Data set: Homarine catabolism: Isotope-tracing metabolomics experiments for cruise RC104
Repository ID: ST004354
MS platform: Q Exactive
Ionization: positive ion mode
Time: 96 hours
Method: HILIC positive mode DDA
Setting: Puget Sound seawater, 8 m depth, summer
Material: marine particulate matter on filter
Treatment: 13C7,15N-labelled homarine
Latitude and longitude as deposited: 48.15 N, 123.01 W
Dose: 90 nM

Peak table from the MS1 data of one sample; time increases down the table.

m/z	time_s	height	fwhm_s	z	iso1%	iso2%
301.1682	633	2.3e4	16	-	-	-
193.0891	633	2.2e4	7	-	-	-
710.5696	633	1.7e4	21	-	-	-
277.0890	634	4.4e4	21	-	-	-
819.0720	634	3.3e4	33	-	-	-
105.0434	634	1.9e4	47	-	-	-
173.0590	635	4.4e4	53	-	-	-
105.0742	635	2.2e4	22	-	-	-
158.0285	635	2.0e4	7	-	-	-
158.1174	635	1.7e4	10	-	-	-
184.0566	635	1.4e4	22	-	-	-
91.0394	637	6.2e4	17	-	-	-
416.5559	637	2.8e4	34	-	-	-
359.5081	637	2.6e4	25	-	-	-
186.0542	637	2.5e4	51	-	-	-
201.0901	637	1.6e4	11	-	-	-
225.2072	637	1.2e4	14	-	-	-
127.0390	638	6.6e4	17	-	-	-
98.0604	638	5.6e4	26	-	-	-
151.0422	638	5.2e4	17	-	-	-
204.0866	638	2.0e4	20	-	-	-
126.0374	638	1.4e4	24	-	-	-
315.0503	639	5.7e4	16	-	-	-
202.0934	639	5.0e4	18	-	-	-
394.0481	639	2.5e4	13	-	-	-
449.0485	639	2.2e4	23	-	-	-
215.0884	639	2.2e4	8	-	-	-
99.0444	639	2.0e4	14	-	-	-
130.9802	639	1.3e4	13	-	-	-
145.0607	641	4.8e4	25	-	-	-
214.0643	641	4.0e4	23	-	-	-
75.0447	641	3.4e4	16	-	-	-
202.0997	641	3.4e4	21	-	-	-
558.0505	641	3.0e4	32	-	-	-
109.0287	641	2.0e4	8	-	-	-
237.0967	641	2.0e4	13	-	-	-
172.1160	641	1.4e4	18	-	-	-
157.1698	641	1.3e4	9	-	-	-
183.0862	641	1.1e4	6	-	-	-
549.0642	642	5.5e4	41	-	-	-
